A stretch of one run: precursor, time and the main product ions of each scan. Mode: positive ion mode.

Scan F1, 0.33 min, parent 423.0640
135.003 | 9% / 184.979 | 3% / 185.041 | 15% / 203.053 | 27% / 204.055 | 3% / 365.105 | 100% /
366.110 | 16%

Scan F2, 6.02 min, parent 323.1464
127.073 | 5% / 139.070 | 4% / 209.151 | 100% / 210.152 | 10% / 251.125 | 6% / 321.278 | 11% /
323.145 | 33%

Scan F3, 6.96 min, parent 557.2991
85.101 | 4% / 95.087 | 7% / 109.099 | 8% / 123.118 | 6% / 137.134 | 4% / 191.005 | 4% /
221.227 | 9% / 239.236 | 58% / 240.241 | 18% / 257.249 | 9% / 275.257 | 4% / 313.274 | 100% /
314.278 | 35% / 315.273 | 4% / 331.280 | 5%

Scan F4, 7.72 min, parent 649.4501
133.085 | 3% / 184.072 | 5% / 346.271 | 2% / 461.283 | 2% / 649.452 | 100%

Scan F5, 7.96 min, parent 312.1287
207.090 | 5% / 208.099 | 8% / 213.090 | 6% / 214.081 | 6% / 215.106 | 8% / 220.101 | 7% /
221.079 | 9% / 221.104 | 13% / 222.091 | 5% / 222.117 | 7% / 227.114 | 5% / 228.097 | 7% /
229.084 | 8% / 229.106 | 7% / 230.107 | 7% / 235.084 | 22% / 236.107 | 18% / 237.122 | 5% /
242.098 | 11% / 243.099 | 15% / 249.102 | 31% / 250.110 | 100% / 251.119 | 15% / 264.108 | 12% /
273.112 | 6%

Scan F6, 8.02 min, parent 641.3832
285.242 | 5% / 413.180 | 17% / 469.279 | 13% / 639.373 | 3% / 641.389 | 100%

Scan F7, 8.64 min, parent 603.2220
471.213 | 5% / 472.227 | 5% / 482.211 | 8% / 483.217 | 9% / 484.222 | 7% / 485.230 | 6% /
488.226 | 14% / 490.243 | 7% / 497.197 | 15% / 498.205 | 61% / 499.211 | 72% / 500.220 | 56% /
501.227 | 44% / 502.226 | 10% / 516.218 | 6% / 518.229 | 6% / 525.195 | 8% / 526.202 | 9% /
527.207 | 79% / 528.215 | 30% / 529.221 | 49% / 530.218 | 11% / 531.219 | 4% / 543.203 | 16% /
544.209 | 14% / 545.216 | 14% / 546.232 | 6% / 603.226 | 100%

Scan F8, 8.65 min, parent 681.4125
184.073 | 22% / 527.317 | 9% / 528.313 | 5% / 587.171 | 8% / 603.375 | 9% / 604.391 | 5% /
621.387 | 10% / 663.405 | 7% / 678.468 | 14% / 679.463 | 15% / 681.411 | 100%

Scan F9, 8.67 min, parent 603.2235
471.218 | 6% / 472.224 | 4% / 482.204 | 5% / 483.220 | 9% / 484.192 | 4% / 484.228 | 6% /
488.224 | 7% / 490.246 | 4% / 497.197 | 11% / 498.205 | 58% / 499.212 | 69% / 500.222 | 49% /
501.229 | 34% / 502.235 | 12% / 516.217 | 10% / 520.211 | 4% / 525.191 | 5% / 526.197 | 10% /
527.211 | 59% / 528.212 | 29% / 529.224 | 37% / 530.224 | 18% / 543.207 | 12% / 544.207 | 10% /
545.217 | 12% / 546.220 | 5% / 547.231 | 4% / 603.225 | 100%

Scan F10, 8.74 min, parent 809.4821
184.073 | 76% / 185.071 | 4% / 333.243 | 4% / 517.274 | 16% / 533.270 | 9% / 629.437 | 12% /
753.431 | 8% / 807.466 | 12% / 809.480 | 100%

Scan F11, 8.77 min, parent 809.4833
184.072 | 79% / 333.248 | 4% / 334.248 | 3% / 335.262 | 3% / 517.275 | 19% / 518.284 | 6% /
533.276 | 6% / 583.431 | 4% / 626.590 | 3% / 629.441 | 4% / 753.435 | 3% / 807.467 | 55% /
809.481 | 100%

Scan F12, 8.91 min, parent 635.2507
285.247 | 6% / 331.214 | 4% / 405.255 | 4% / 472.227 | 4% / 488.222 | 6% / 489.216 | 7% /
490.233 | 4% / 497.198 | 15% / 498.210 | 14% / 499.213 | 34% / 500.221 | 44% / 501.224 | 15% /
502.235 | 8% / 503.243 | 12% / 504.254 | 15% / 505.251 | 7% / 514.207 | 4% / 516.227 | 4% /
527.188 | 4% / 546.225 | 28% / 547.233 | 13% / 548.242 | 100% / 549.245 | 45% / 550.247 | 10% /
558.227 | 4% / 633.237 | 22% / 633.435 | 7% / 635.248 | 82%

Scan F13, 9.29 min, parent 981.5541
161.131 | 1% / 333.244 | 3% / 334.244 | 2% / 335.251 | 1% / 359.261 | 1% / 360.263 | 1% /
499.263 | 1% / 679.330 | 5% / 680.332 | 2% / 681.338 | 1% / 705.345 | 2% / 706.350 | 1% /
981.555 | 100%

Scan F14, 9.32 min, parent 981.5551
333.242 | 3% / 334.244 | 2% / 335.248 | 1% / 359.258 | 1% / 360.260 | 1% / 679.328 | 5% /
680.333 | 2% / 681.334 | 1% / 705.345 | 2% / 706.353 | 1% / 819.500 | 1% / 981.556 | 100%

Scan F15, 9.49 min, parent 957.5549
283.018 | 5% / 655.332 | 5% / 957.549 | 100%

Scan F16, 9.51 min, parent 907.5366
285.245 | 3% / 286.241 | 2% / 305.981 | 2% / 333.242 | 3% / 632.339 | 2% / 679.330 | 7% /
680.329 | 2% / 905.759 | 4% / 907.540 | 100%

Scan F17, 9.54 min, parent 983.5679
147.114 | 1% / 184.077 | 1% / 201.162 | 1% / 335.259 | 4% / 336.259 | 3% / 337.263 | 1% /
359.251 | 1% / 681.347 | 3% / 682.349 | 2% / 705.353 | 2% / 706.358 | 1% / 983.571 | 100%

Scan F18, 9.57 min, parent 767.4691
184.073 | 15% / 313.275 | 3% / 469.280 | 4% / 491.264 | 11% / 492.260 | 4% / 517.278 | 10% /
519.295 | 4% / 537.306 | 4% / 765.513 | 20% / 767.469 | 100%

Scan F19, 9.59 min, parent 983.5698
267.210 | 1% / 333.244 | 1% / 334.246 | 1% / 335.258 | 2% / 336.260 | 2% / 359.255 | 1% /
361.269 | 1% / 679.337 | 1% / 680.343 | 1% / 681.348 | 3% / 682.351 | 1% / 705.339 | 1% /
707.363 | 1% / 983.571 | 100%

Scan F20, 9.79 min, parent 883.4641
249.006 | 2% / 325.219 | 3% / 333.243 | 4% / 355.224 | 3% / 373.233 | 6% / 374.235 | 2% /
399.251 | 13% / 400.254 | 4% / 451.377 | 93% / 452.379 | 33% / 453.382 | 5% / 599.251 | 4% /
625.267 | 6% / 657.449 | 100% / 658.453 | 44% / 659.456 | 12% / 883.464 | 17%

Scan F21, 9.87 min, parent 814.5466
117.070 | 3% / 119.085 | 2% / 121.102 | 2% / 133.100 | 2% / 145.099 | 3% / 161.133 | 3% /
171.118 | 3% / 173.134 | 3% / 175.148 | 3% / 184.073 | 100% / 185.076 | 8% / 201.165 | 3% /
241.192 | 3% / 267.211 | 3% / 285.222 | 2% / 333.243 | 24% / 334.244 | 7% / 359.258 | 11% /
360.261 | 3% / 517.279 | 25% / 518.280 | 2% / 543.292 | 8%

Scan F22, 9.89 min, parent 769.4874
149.133 | 1% / 184.073 | 14% / 467.264 | 1% / 469.268 | 2% / 493.275 | 11% / 494.273 | 1% /
495.291 | 2% / 517.279 | 10% / 518.281 | 4% / 519.281 | 1% / 627.528 | 2% / 765.515 | 4% /
766.433 | 2% / 766.517 | 12% / 767.524 | 18% / 769.488 | 100%

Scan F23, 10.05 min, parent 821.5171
119.083 | 1% / 124.996 | 1% / 127.037 | 1% / 135.118 | 1% / 161.134 | 1% / 184.074 | 13% /
185.040 | 1% / 185.074 | 2% / 333.245 | 1% / 361.276 | 1% / 362.280 | 1% / 495.296 | 1% /
517.276 | 12% / 518.282 | 3% / 519.282 | 2% / 543.289 | 1% / 545.311 | 6% / 546.312 | 2% /
633.574 | 1% / 819.545 | 2% / 819.642 | 1% / 821.518 | 100%

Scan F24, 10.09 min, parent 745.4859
184.073 | 1% / 211.206 | 1% / 285.241 | 2% / 286.245 | 1% / 333.241 | 1% / 469.277 | 7% /
470.281 | 2% / 517.277 | 12% / 518.282 | 4% / 745.487 | 100%

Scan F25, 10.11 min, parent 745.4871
161.132 | 1% / 184.073 | 2% / 211.209 | 1% / 285.244 | 2% / 286.246 | 1% / 333.241 | 1% /
334.249 | 1% / 447.290 | 1% / 469.279 | 8% / 470.280 | 2% / 471.281 | 1% / 495.289 | 1% /
517.277 | 13% / 518.281 | 5% / 519.286 | 1% / 601.520 | 1% / 602.517 | 1% / 605.547 | 1% /
745.486 | 100%

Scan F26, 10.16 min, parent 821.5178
163.140 | 1% / 184.074 | 22% / 185.071 | 1% / 333.242 | 1% / 334.243 | 1% / 335.253 | 2% /
336.263 | 1% / 517.275 | 5% / 518.294 | 1% / 519.295 | 12% / 520.294 | 4% / 521.271 | 1% /
521.311 | 1% / 543.299 | 3% / 544.295 | 1% / 545.306 | 3% / 633.582 | 1% / 821.517 | 100%

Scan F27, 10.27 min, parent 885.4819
325.213 | 3% / 335.257 | 3% / 375.252 | 6% / 399.248 | 13% / 400.250 | 3% / 601.267 | 3% /
625.271 | 6% / 659.464 | 100% / 660.469 | 49% / 661.473 | 9% / 662.475 | 2% / 883.465 | 6% /
885.479 | 22%

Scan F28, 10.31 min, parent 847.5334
146.984 | 1% / 147.114 | 1% / 184.071 | 4% / 185.076 | 1% / 203.177 | 1% / 359.252 | 1% /
361.282 | 1% / 362.277 | 1% / 521.313 | 1% / 543.294 | 13% / 544.298 | 5% / 545.307 | 9% /
546.310 | 2% / 547.311 | 1% / 645.486 | 1% / 659.589 | 1% / 667.470 | 1% / 791.459 | 1% /
815.557 | 1% / 847.533 | 100%

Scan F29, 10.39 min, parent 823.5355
91.038 | 1% / 127.038 | 1% / 184.073 | 9% / 263.238 | 1% / 337.272 | 3% / 338.279 | 1% /
359.256 | 1% / 519.289 | 3% / 520.295 | 1% / 521.309 | 10% / 522.308 | 3% / 523.322 | 1% /
543.295 | 4% / 544.295 | 2% / 545.300 | 1% / 687.625 | 1% / 821.575 | 1% / 823.533 | 100%

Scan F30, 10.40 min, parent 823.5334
125.002 | 1% / 184.073 | 27% / 201.163 | 1% / 335.262 | 1% / 337.275 | 2% / 338.277 | 1% /
339.280 | 1% / 499.325 | 1% / 519.299 | 3% / 520.297 | 1% / 521.311 | 14% / 522.314 | 6% /
543.240 | 2% / 543.294 | 5% / 544.291 | 1% / 545.304 | 2% / 661.462 | 1% / 687.631 | 3% /
820.549 | 1% / 821.576 | 2% / 823.532 | 100%

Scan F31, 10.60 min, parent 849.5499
203.173 | 1% / 285.243 | 1% / 305.979 | 1% / 361.272 | 2% / 362.279 | 1% / 545.219 | 1% /
545.307 | 20% / 546.313 | 5% / 547.312 | 1% / 723.490 | 1% / 845.596 | 2% / 846.084 | 2% /
846.599 | 1% / 849.549 | 100%

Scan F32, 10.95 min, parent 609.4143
282.315 | 6% / 607.535 | 5% / 609.411 | 100%

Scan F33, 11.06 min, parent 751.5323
285.238 | 1% / 286.248 | 1% / 339.294 | 1% / 340.292 | 1% / 469.277 | 5% / 470.284 | 1% /
501.351 | 1% / 523.323 | 8% / 524.327 | 3% / 751.534 | 100%

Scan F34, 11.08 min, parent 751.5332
285.241 | 1% / 339.288 | 1% / 340.293 | 1% / 469.277 | 6% / 470.281 | 2% / 523.325 | 13% /
524.328 | 4% / 525.330 | 1% / 751.534 | 100%

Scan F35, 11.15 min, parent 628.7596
409.269 | 7% / 505.330 | 5% / 563.383 | 4% / 621.423 | 7% / 625.384 | 6% / 628.759 | 100%

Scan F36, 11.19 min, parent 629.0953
380.242 | 5% / 389.252 | 3% / 447.286 | 3% / 467.314 | 3% / 505.333 | 4% / 621.419 | 2% /
629.095 | 100%

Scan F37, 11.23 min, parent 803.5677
184.074 | 15% / 521.302 | 8% / 523.328 | 13% / 687.496 | 12% / 688.499 | 3% / 803.565 | 100%

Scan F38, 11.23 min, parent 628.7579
313.195 | 4% / 438.292 | 3% / 447.294 | 5% / 467.299 | 6% / 505.324 | 3% / 563.374 | 5% /
621.418 | 3% / 622.423 | 3% / 628.758 | 100%

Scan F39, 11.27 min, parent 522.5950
521.312 | 4% / 522.599 | 100%

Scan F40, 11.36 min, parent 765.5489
339.294 | 4% / 469.272 | 2% / 483.294 | 7% / 484.296 | 2% / 523.320 | 9% / 524.323 | 3% /
765.550 | 100%

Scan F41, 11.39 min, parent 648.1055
313.195 | 7% / 337.115 | 5% / 342.224 | 7% / 351.218 | 6% / 389.255 | 9% / 438.795 | 5% /
648.105 | 100%

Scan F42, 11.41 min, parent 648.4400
389.247 | 3% / 409.265 | 4% / 447.293 | 5% / 525.844 | 3% / 563.378 | 6% / 621.421 | 4% /
648.442 | 100%

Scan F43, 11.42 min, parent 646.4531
351.226 | 86% / 389.248 | 96% / 409.260 | 69% / 447.292 | 100% / 467.305 | 75% / 554.376 | 63%

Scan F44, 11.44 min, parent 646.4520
87.045 | 73% / 331.211 | 79% / 380.247 | 73% / 389.248 | 88% / 447.293 | 81% / 467.317 | 92% /
496.837 | 100% / 505.329 | 92% / 525.358 | 73% / 563.371 | 88% / 587.460 | 73% / 621.416 | 72% /
632.071 | 80%

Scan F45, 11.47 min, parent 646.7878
409.266 | 79% / 438.795 | 52% / 447.296 | 72% / 467.313 | 54% / 467.808 | 83% / 505.332 | 100% /
506.337 | 70% / 525.358 | 74% / 563.374 | 66% / 621.416 | 68% / 632.418 | 82%

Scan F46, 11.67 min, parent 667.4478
117.092 | 3% / 389.245 | 4% / 452.285 | 4% / 452.788 | 4% / 467.312 | 4% / 475.288 | 4% /
481.309 | 3% / 525.352 | 3% / 533.321 | 4% / 649.393 | 3% / 651.428 | 3% / 667.450 | 100%

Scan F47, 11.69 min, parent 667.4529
409.268 | 3% / 423.767 | 2% / 467.309 | 3% / 475.289 | 3% / 496.328 | 4% / 510.331 | 2% /
621.409 | 4% / 651.432 | 4% / 651.765 | 4% / 652.100 | 3% / 667.450 | 100%

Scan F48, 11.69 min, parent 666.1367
380.253 | 100% / 389.248 | 67% / 417.241 | 88% / 447.295 | 92% / 510.322 | 66% / 563.375 | 66% /
591.367 | 63% / 621.420 | 83% / 651.751 | 93%

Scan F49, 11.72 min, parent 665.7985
117.090 | 73% / 313.203 | 64% / 389.254 | 80% / 409.268 | 56% / 417.249 | 57% / 438.291 | 68% /
447.293 | 90% / 467.300 | 93% / 475.287 | 59% / 481.309 | 52% / 505.335 | 80% / 525.354 | 58% /
568.364 | 53% / 651.438 | 100% / 651.762 | 80%

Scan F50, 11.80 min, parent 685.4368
685.437 | 100%

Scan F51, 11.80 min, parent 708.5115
439.206 | 10% / 440.204 | 4% / 495.266 | 65% / 496.270 | 26% / 497.274 | 4% / 551.330 | 93% /
552.334 | 27% / 553.335 | 4% / 607.393 | 100% / 608.395 | 48% / 609.396 | 5% / 639.492 | 14% /
640.491 | 5% / 641.508 | 4% / 663.456 | 91% / 664.457 | 44% / 665.466 | 9% / 708.516 | 5%

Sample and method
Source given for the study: food metagenome
Instrument: maXis
Preparation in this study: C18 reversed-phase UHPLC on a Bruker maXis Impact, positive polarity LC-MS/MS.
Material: mixed sea vegetables, green
Method: maXis Impact C18 RP-UHPLC positive mode
Setting: food
Study: GFOP CMI workshop test data
MassIVE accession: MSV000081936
